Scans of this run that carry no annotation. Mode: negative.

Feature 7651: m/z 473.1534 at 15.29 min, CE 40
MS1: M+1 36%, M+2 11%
107.0534 | 7 / 160.1182 | 7 / 167.0119 | 15 / 203.2235 | 8 / 228.9303 | 25 / 270.9256 | 8 / 352.9740 | 8 / 423.1183 | 10 / 455.1416 | 14 / 473.1517 | 100

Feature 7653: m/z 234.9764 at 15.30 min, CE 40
59.0140 | 100 / 89.9255 | 1 / 103.0016 | 1 / 148.9394 | 3 / 190.9862 | 2 / 191.9843 | 1 / 207.9532 | 5 / 234.9763 | 4

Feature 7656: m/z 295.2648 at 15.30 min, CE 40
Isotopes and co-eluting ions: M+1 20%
170.9805 | 4 / 295.2644 | 100

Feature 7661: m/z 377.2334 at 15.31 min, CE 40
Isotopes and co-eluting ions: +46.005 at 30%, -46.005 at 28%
56.0477 | 9 / 130.0182 | 12 / 131.0141 | 100 / 132.0136 | 11 / 133.0097 | 69 / 357.2260 | 18 / 377.2374 | 18

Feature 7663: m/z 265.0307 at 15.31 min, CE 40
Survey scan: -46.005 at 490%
96.9599 | 16 / 131.0137 | 13 / 133.0096 | 100 / 221.0235 | 24 / 265.0312 | 34

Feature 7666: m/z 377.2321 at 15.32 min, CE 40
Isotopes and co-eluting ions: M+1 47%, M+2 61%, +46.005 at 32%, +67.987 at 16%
80.1063 | 12 / 130.0179 | 13 / 131.0141 | 100 / 132.0136 | 17 / 133.0099 | 80 / 198.8986 | 12 / 261.1361 | 12 / 302.2939 | 30 / 357.2264 | 21 / 377.2354 | 21

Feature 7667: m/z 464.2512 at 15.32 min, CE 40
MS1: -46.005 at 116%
65.0728 | 19 / 78.9590 | 64 / 220.0264 | 26 / 283.2661 | 25 / 284.2691 | 100 / 294.6833 | 24 / 302.2782 | 32 / 340.1546 | 22 / 446.2397 | 38

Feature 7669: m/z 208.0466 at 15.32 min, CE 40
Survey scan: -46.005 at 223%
59.0139 | 100 / 143.9247 | 19 / 150.9206 | 17 / 178.9115 | 94 / 196.8050 | 16

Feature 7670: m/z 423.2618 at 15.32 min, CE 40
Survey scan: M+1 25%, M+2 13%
59.0140 | 100 / 59.4433 | 41 / 77.6014 | 44 / 114.6428 | 45 / 161.3508 | 42 / 207.8838 | 53

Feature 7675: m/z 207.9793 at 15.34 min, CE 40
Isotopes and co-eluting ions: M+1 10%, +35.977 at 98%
52.6154 | 15 / 59.0140 | 100 / 157.5863 | 16 / 178.9114 | 67

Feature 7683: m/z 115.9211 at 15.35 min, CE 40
99.9260 | 40 / 100.9262 | 1 / 115.9210 | 100

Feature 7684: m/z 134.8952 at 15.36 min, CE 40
93.0355 | 1 / 99.9259 | 5 / 102.1378 | 1 / 120.9776 | 2 / 134.8950 | 100

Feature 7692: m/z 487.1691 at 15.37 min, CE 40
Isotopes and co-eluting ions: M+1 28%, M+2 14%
80.9565 | 11 / 86.0201 | 11 / 130.0174 | 20 / 172.9324 | 11 / 236.9413 | 13 / 284.9398 | 16 / 302.2889 | 21 / 439.1149 | 14 / 455.1413 | 21 / 487.1671 | 100

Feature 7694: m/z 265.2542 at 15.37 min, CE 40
83.9327 | 6 / 96.9604 | 13 / 98.0516 | 6 / 131.0142 | 9 / 133.0096 | 56 / 205.0614 | 6 / 210.1160 | 6 / 221.0238 | 10 / 265.2542 | 100

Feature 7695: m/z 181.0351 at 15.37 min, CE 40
60.9845 | 17 / 136.8455 | 19 / 149.0095 | 100 / 160.8384 | 19 / 167.0194 | 57

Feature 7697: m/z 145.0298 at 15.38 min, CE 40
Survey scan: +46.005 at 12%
59.4991 | 100

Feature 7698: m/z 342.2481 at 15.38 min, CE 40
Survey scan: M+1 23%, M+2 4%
56.0474 | 55 / 99.9257 | 100 / 101.9135 | 51 / 152.9130 | 68 / 174.9525 | 59 / 177.9017 | 79 / 209.2083 | 59 / 302.2762 | 82

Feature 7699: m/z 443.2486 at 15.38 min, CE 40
124.0700 | 6 / 124.8514 | 6 / 126.9766 | 7 / 127.9092 | 6 / 149.1109 | 6 / 359.1549 | 100 / 407.3969 | 6 / 427.2172 | 61 / 443.2484 | 27

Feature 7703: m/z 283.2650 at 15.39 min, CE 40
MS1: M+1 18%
70.8155 | 1 / 283.2648 | 100

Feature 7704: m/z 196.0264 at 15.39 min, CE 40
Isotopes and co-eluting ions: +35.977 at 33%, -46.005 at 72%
65.9471 | 34 / 78.9595 | 60 / 132.0134 | 100 / 133.0098 | 88 / 148.1587 | 43 / 176.0197 | 87

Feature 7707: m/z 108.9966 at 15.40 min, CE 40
60.9754 | 6 / 76.9703 | 100 / 90.9863 | 6 / 93.0065 | 3 / 94.9809 | 23 / 108.9966 | 30

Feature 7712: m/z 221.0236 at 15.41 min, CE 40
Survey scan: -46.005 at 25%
73.0700 | 3 / 89.0024 | 9 / 116.8410 | 3 / 177.0171 | 3 / 221.0238 | 100

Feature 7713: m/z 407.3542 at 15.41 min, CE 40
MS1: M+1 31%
61.6843 | 2 / 67.1431 | 2 / 71.5483 | 2 / 82.3829 | 2 / 86.2824 | 2 / 129.8821 | 3 / 393.2328 | 4 / 407.3538 | 100

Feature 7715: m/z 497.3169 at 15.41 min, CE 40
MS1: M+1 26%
96.9604 | 52 / 101.1334 | 9 / 158.6156 | 9 / 497.3166 | 100

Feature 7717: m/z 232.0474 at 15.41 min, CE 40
59.0140 | 68 / 79.0523 | 16 / 89.0839 | 12 / 159.1355 | 13 / 208.9478 | 16 / 224.9439 | 12 / 232.0483 | 100

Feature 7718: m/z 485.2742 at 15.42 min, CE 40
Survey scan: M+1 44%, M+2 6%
99.9263 | 9 / 115.9212 | 100 / 116.9287 | 83 / 124.1655 | 7 / 128.0362 | 6 / 149.1169 | 7 / 208.9775 | 11 / 241.0028 | 13 / 395.1745 | 11 / 485.2727 | 20

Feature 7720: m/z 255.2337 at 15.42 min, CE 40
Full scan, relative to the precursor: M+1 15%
255.1700 | 1 / 255.2336 | 100 / 255.3150 | 1

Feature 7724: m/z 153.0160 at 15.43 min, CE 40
78.9592 | 19 / 133.0097 | 100 / 134.0089 | 5 / 153.0160 | 17

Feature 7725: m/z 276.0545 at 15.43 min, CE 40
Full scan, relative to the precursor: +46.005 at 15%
94.0323 | 35 / 130.0174 | 74 / 131.0142 | 100 / 156.1660 | 33 / 232.0468 | 62 / 243.9434 | 32 / 276.0547 | 55

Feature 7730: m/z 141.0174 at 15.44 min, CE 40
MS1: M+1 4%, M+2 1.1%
59.0141 | 100 / 74.8511 | 20 / 99.9267 | 26 / 103.8355 | 18 / 114.1657 | 22

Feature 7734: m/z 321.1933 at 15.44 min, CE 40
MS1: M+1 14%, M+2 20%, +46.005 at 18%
74.9908 | 5 / 76.9703 | 52 / 94.9809 | 9 / 134.9939 | 5 / 150.9894 | 9 / 152.9681 | 5 / 287.1510 | 6 / 303.1820 | 45 / 305.1603 | 4 / 321.1929 | 100

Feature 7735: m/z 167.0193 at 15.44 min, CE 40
54.0742 | 20 / 57.9021 | 19 / 134.8837 | 19 / 134.9930 | 36 / 146.9997 | 21 / 147.0254 | 100 / 151.0060 | 33

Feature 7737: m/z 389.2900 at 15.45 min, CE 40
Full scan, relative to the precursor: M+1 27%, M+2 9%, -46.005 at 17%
105.0173 | 100 / 145.0295 | 68 / 157.0142 | 54 / 259.7408 | 63

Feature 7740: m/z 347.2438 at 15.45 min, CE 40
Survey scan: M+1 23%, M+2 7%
57.3773 | 87 / 59.0138 | 100 / 61.4898 | 88 / 73.6981 | 90 / 90.0995 | 95 / 235.5121 | 93

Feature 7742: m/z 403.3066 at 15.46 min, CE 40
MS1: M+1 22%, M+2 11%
73.0686 | 19 / 117.0366 | 100 / 187.2234 | 13 / 229.9921 | 16 / 256.2499 | 14 / 274.8174 | 13 / 302.2826 | 27 / 312.9490 | 16 / 380.0311 | 15 / 381.4466 | 15

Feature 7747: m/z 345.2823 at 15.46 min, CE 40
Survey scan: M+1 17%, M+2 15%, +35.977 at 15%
77.4047 | 91 / 78.2708 | 91 / 85.6146 | 84 / 94.9619 | 89 / 146.6537 | 95 / 280.3640 | 96 / 284.6506 | 90 / 311.2429 | 100

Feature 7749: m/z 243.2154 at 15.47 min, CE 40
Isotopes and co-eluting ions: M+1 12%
141.9290 | 10 / 142.9257 | 14 / 227.1843 | 9 / 243.2156 | 100

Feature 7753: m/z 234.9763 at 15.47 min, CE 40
59.0140 | 100 / 148.9390 | 5 / 190.9868 | 2 / 191.9835 | 2 / 207.9526 | 5 / 234.9755 | 4

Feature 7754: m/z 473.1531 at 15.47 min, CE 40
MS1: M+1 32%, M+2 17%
75.9310 | 6 / 189.0371 | 9 / 228.9295 | 22 / 272.8116 | 8 / 283.2646 | 21 / 302.2831 | 8 / 423.1153 | 10 / 439.1093 | 8 / 459.1390 | 9 / 473.1530 | 100

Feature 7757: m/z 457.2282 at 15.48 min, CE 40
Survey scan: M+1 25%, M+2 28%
59.0140 | 4 / 99.9261 | 6 / 100.9341 | 4 / 115.9210 | 100 / 116.9290 | 7 / 317.2130 | 4 / 367.3224 | 4 / 457.2232 | 5

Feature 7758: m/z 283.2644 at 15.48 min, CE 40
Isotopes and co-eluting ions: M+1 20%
70.8153 | 1 / 283.2646 | 100

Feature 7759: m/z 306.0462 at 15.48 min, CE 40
109.8828 | 58 / 131.0147 | 58 / 143.0724 | 57 / 168.1411 | 54 / 174.0251 | 100 / 175.0211 | 94 / 262.8983 | 58 / 288.0359 | 86

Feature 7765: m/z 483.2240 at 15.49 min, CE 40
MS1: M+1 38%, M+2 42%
61.9630 | 12 / 99.9263 | 58 / 115.9210 | 20 / 126.9305 | 32 / 155.9539 | 15 / 163.0002 | 17 / 483.2250 | 100

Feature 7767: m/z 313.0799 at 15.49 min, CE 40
57.5865 | 77 / 66.4458 | 97 / 91.0224 | 94 / 104.3376 | 83 / 126.7421 | 100 / 130.7688 | 81 / 166.7290 | 81 / 175.3894 | 84 / 184.0218 | 85 / 243.1846 | 95

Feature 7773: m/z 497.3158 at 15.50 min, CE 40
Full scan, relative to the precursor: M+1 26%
61.9514 | 8 / 79.9574 | 10 / 96.9604 | 64 / 133.9267 | 10 / 145.9632 | 7 / 497.3162 | 100

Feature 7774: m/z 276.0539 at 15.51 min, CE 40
128.0544 | 49 / 130.0178 | 100 / 131.0143 | 77 / 168.1912 | 49 / 276.0545 | 82

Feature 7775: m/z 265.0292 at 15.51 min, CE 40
85.8993 | 15 / 96.9606 | 34 / 131.0149 | 22 / 133.0096 | 100 / 221.0235 | 25 / 247.0202 | 15 / 265.0332 | 27

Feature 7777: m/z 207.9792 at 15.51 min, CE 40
59.0140 | 100 / 129.8980 | 11 / 177.9685 | 17 / 178.9123 | 22

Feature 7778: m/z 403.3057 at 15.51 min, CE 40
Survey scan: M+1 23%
90.8804 | 14 / 99.9261 | 12 / 117.0367 | 100 / 209.2090 | 14 / 283.2641 | 67 / 294.7939 | 12 / 302.2858 | 23

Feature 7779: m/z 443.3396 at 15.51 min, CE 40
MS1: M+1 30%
60.0076 | 64 / 63.0258 | 52 / 111.8599 | 64 / 150.9517 | 59 / 302.2809 | 93 / 302.3135 | 100 / 339.3222 | 61 / 359.1541 | 90

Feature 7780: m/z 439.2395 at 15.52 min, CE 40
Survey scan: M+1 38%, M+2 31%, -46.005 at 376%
82.9801 | 89 / 93.7925 | 100 / 119.8157 | 90 / 283.6792 | 100

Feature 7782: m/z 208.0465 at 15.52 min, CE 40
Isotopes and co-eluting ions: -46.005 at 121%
59.0140 | 100 / 66.9238 | 14 / 129.8921 | 16 / 155.8114 | 16 / 178.9106 | 40

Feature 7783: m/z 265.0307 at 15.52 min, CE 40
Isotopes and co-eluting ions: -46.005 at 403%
96.9603 | 29 / 131.0150 | 11 / 133.0095 | 100 / 159.9297 | 12 / 168.0705 | 14 / 221.0247 | 21 / 237.8639 | 14 / 265.0310 | 35

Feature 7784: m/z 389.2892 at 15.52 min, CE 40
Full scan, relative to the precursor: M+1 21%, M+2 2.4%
102.9664 | 7 / 105.0174 | 100 / 109.8634 | 7 / 145.0301 | 11 / 148.8906 | 6 / 283.2654 | 44 / 302.2977 | 7

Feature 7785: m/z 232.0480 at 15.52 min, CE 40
50.7848 | 12 / 59.0141 | 82 / 66.2114 | 15 / 85.8859 | 13 / 229.5159 | 15 / 232.0475 | 100

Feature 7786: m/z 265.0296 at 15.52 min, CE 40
96.9602 | 34 / 131.0139 | 23 / 133.0095 | 100 / 196.1299 | 14 / 221.0263 | 18 / 265.0308 | 30

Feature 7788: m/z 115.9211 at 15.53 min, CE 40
99.9260 | 39 / 100.9262 | 1 / 115.9210 | 100

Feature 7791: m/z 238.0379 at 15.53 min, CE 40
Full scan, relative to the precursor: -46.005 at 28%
51.5643 | 18 / 59.0140 | 100 / 115.9500 | 18 / 223.0287 | 32

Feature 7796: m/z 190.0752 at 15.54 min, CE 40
52.0830 | 69 / 53.9591 | 58 / 58.9948 | 100 / 108.9958 | 70 / 148.9399 | 71

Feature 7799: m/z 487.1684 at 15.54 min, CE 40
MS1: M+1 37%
68.9246 | 12 / 172.9424 | 10 / 242.9452 | 23 / 278.0069 | 10 / 284.9379 | 14 / 302.2766 | 16 / 302.3084 | 10 / 423.1185 | 13 / 455.1389 | 17 / 487.1684 | 100

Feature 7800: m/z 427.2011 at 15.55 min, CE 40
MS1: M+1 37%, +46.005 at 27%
138.9528 | 5 / 168.9637 | 52 / 182.9790 | 100 / 186.9724 | 6 / 200.9894 | 5 / 363.1488 | 8 / 379.1416 | 6 / 395.1748 | 21 / 411.1720 | 5 / 427.2018 | 36

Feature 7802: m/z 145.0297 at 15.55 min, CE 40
66.0357 | 93 / 86.5073 | 100 / 93.6015 | 88 / 96.2740 | 94 / 109.9019 | 93 / 114.1718 | 99 / 126.2665 | 84

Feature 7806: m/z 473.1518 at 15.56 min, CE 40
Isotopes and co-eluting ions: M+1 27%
158.0246 | 7 / 228.9304 | 26 / 270.9232 | 13 / 302.2864 | 9 / 398.9153 | 7 / 423.1143 | 17 / 441.1278 | 10 / 473.1539 | 100

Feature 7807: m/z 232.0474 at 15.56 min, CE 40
59.0139 | 65 / 101.0364 | 15 / 110.8666 | 12 / 232.0471 | 100

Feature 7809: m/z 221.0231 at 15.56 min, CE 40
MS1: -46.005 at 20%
87.0070 | 3 / 89.0025 | 12 / 134.0820 | 3 / 177.0167 | 4 / 177.1284 | 3 / 221.0238 | 100

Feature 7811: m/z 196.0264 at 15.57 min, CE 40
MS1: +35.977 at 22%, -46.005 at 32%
58.0000 | 37 / 63.9638 | 36 / 132.0137 | 100 / 133.0098 | 65 / 172.9274 | 34 / 176.0201 | 85 / 178.0160 | 45

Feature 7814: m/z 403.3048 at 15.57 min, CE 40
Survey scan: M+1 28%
77.0219 | 23 / 99.9259 | 20 / 112.9951 | 20 / 119.0328 | 20 / 129.1493 | 19 / 248.0184 | 21 / 283.2661 | 100 / 302.3007 | 25

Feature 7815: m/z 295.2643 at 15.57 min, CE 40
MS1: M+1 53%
70.0888 | 4 / 181.1929 | 4 / 186.7785 | 5 / 295.2646 | 100

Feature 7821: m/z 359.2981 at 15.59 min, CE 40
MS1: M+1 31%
59.9093 | 3 / 222.2485 | 3 / 252.7500 | 4 / 302.2756 | 5 / 302.3076 | 5 / 359.2963 | 100

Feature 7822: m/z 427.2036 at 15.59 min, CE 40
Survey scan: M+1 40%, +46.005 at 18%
101.1317 | 5 / 138.9531 | 6 / 154.9486 | 6 / 168.9634 | 59 / 182.9790 | 100 / 302.2836 | 7 / 363.1471 | 11 / 395.1736 | 27 / 411.1713 | 9 / 427.1996 | 28

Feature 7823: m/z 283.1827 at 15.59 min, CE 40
70.8152 | 100

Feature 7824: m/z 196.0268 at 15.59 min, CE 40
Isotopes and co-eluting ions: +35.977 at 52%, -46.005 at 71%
65.0019 | 46 / 132.0134 | 100 / 133.0097 | 50 / 164.9731 | 39 / 172.9405 | 51 / 176.0202 | 75

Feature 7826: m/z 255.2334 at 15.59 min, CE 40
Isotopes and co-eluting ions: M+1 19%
63.8077 | 1 / 255.2336 | 100

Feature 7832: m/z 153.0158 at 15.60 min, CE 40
78.9593 | 7 / 120.8964 | 3 / 133.0096 | 100 / 133.0345 | 3 / 134.0089 | 3 / 153.0161 | 17

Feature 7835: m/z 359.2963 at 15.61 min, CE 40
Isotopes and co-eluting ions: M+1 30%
55.1882 | 2 / 74.6724 | 2 / 167.9193 | 2 / 359.2967 | 100

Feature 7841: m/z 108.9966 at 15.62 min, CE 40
60.9755 | 4 / 76.9703 | 100 / 90.9860 | 5 / 91.0401 | 3 / 94.9808 | 23 / 108.9963 | 27

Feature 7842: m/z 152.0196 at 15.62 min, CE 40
68.0685 | 3 / 132.0132 | 100 / 133.0098 | 34 / 152.0192 | 15

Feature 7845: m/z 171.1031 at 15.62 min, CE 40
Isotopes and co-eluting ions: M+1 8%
64.9834 | 7 / 171.1032 | 100

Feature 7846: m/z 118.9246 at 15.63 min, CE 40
59.8875 | 1 / 99.9260 | 2 / 101.9245 | 2 / 118.9246 | 100

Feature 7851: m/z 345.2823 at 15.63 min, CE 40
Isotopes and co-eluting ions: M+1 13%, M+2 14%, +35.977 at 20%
64.4156 | 80 / 117.6861 | 79 / 121.7673 | 97 / 284.7857 | 100

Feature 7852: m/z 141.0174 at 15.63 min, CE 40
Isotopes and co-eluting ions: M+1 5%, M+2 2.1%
59.0139 | 100 / 119.8359 | 23 / 138.8548 | 24

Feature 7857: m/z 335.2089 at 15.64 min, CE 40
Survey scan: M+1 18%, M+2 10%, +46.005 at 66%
60.9752 | 5 / 90.9861 | 6 / 108.9965 | 18 / 134.9940 | 7 / 136.9734 | 4 / 165.0048 | 6 / 287.1513 | 9 / 303.1821 | 61 / 321.1936 | 6 / 335.2084 | 100

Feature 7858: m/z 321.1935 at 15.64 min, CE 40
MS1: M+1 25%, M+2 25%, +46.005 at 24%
76.9703 | 45 / 94.9806 | 9 / 127.0127 | 4 / 150.9889 | 6 / 172.9329 | 5 / 287.1504 | 6 / 302.2875 | 9 / 303.1821 | 43 / 305.1609 | 13 / 321.1928 | 100

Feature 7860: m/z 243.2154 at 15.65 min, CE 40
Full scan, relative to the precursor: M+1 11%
50.0048 | 6 / 140.9306 | 7 / 141.9289 | 25 / 142.9251 | 51 / 227.1833 | 12 / 243.2156 | 100

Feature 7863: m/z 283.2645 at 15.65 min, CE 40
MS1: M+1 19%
283.1903 | 1 / 283.2051 | 1 / 283.2648 | 100 / 283.3593 | 1

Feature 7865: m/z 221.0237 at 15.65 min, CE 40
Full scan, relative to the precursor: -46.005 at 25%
87.0068 | 3 / 89.0026 | 14 / 178.0163 | 4 / 221.0239 | 100

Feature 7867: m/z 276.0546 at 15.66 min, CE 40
130.0178 | 78 / 131.0142 | 100 / 145.0293 | 34 / 232.0473 | 29 / 276.0558 | 39

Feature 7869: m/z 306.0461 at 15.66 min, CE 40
73.9900 | 23 / 90.9564 | 26 / 174.0247 | 83 / 175.0217 | 100 / 181.0106 | 23 / 288.0373 | 80 / 302.2812 | 33

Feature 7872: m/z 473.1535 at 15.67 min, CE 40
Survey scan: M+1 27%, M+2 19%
98.1066 | 7 / 188.0770 | 7 / 228.9293 | 21 / 270.9258 | 7 / 302.2767 | 9 / 320.9592 | 9 / 423.1153 | 14 / 425.0996 | 9 / 473.1520 | 100

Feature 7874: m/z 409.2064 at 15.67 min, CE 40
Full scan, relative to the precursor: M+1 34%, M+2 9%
78.9596 | 15 / 99.9262 | 60 / 112.9021 | 12 / 115.9213 | 29 / 116.9290 | 89 / 143.8611 | 15 / 152.9968 | 30 / 184.8453 | 14 / 302.2954 | 22 / 409.2044 | 100

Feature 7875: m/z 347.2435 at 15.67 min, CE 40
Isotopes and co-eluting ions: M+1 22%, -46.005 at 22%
50.3535 | 100 / 51.2532 | 85 / 90.5245 | 94 / 96.1960 | 93 / 118.2488 | 88 / 129.8931 | 88 / 148.7578 | 83 / 211.4035 | 98 / 248.8862 | 91 / 341.7357 | 94

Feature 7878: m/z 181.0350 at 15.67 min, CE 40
149.0087 | 100 / 166.9794 | 27 / 167.0197 | 53

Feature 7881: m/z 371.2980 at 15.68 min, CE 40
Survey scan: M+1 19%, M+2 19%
50.9964 | 95 / 85.1217 | 77 / 165.0371 | 98 / 204.2444 | 81 / 278.1985 | 99 / 302.2928 | 100

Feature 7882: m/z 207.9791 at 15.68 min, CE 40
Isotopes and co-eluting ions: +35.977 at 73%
51.6146 | 12 / 52.1637 | 10 / 58.4952 | 10 / 59.0140 | 100 / 61.9996 | 11 / 79.3342 | 11 / 120.3230 | 12 / 154.6627 | 11 / 178.9113 | 31 / 189.4608 | 11

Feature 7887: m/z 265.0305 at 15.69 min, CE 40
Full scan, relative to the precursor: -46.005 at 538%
96.9603 | 16 / 131.0144 | 16 / 133.0096 | 100 / 179.8018 | 9 / 221.0250 | 22 / 265.0335 | 18

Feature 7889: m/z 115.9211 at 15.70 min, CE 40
99.9261 | 39 / 99.9468 | 1 / 100.9263 | 1 / 115.9210 | 100

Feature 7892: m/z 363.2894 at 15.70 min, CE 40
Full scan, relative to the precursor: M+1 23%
56.0607 | 13 / 168.0614 | 15 / 175.0318 | 13 / 189.9280 | 15 / 231.8126 | 13 / 309.2798 | 100 / 329.2448 | 30 / 349.2725 | 18 / 361.2379 | 43

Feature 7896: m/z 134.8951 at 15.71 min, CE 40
93.0350 | 1 / 96.0059 | 1 / 99.9261 | 5 / 120.9770 | 1 / 134.8950 | 100

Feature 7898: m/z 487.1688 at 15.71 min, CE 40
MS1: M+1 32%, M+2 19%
59.0137 | 9 / 149.1077 | 10 / 242.9468 | 11 / 302.3024 | 8 / 455.1415 | 21 / 487.1706 | 100

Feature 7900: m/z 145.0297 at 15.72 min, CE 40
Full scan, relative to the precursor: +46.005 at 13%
60.7262 | 66 / 83.1417 | 61 / 97.8052 | 62 / 102.1936 | 55 / 122.0614 | 68 / 145.0308 | 100

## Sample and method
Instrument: Thermo Q Exactive HF hybrid Orbitrap
Run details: run type: pooled QC; chromatography: Reversed phase; Thermo Hypersil GOLD aQ (100 x 2.1mm,1.9um); material: Brain cortex
Title: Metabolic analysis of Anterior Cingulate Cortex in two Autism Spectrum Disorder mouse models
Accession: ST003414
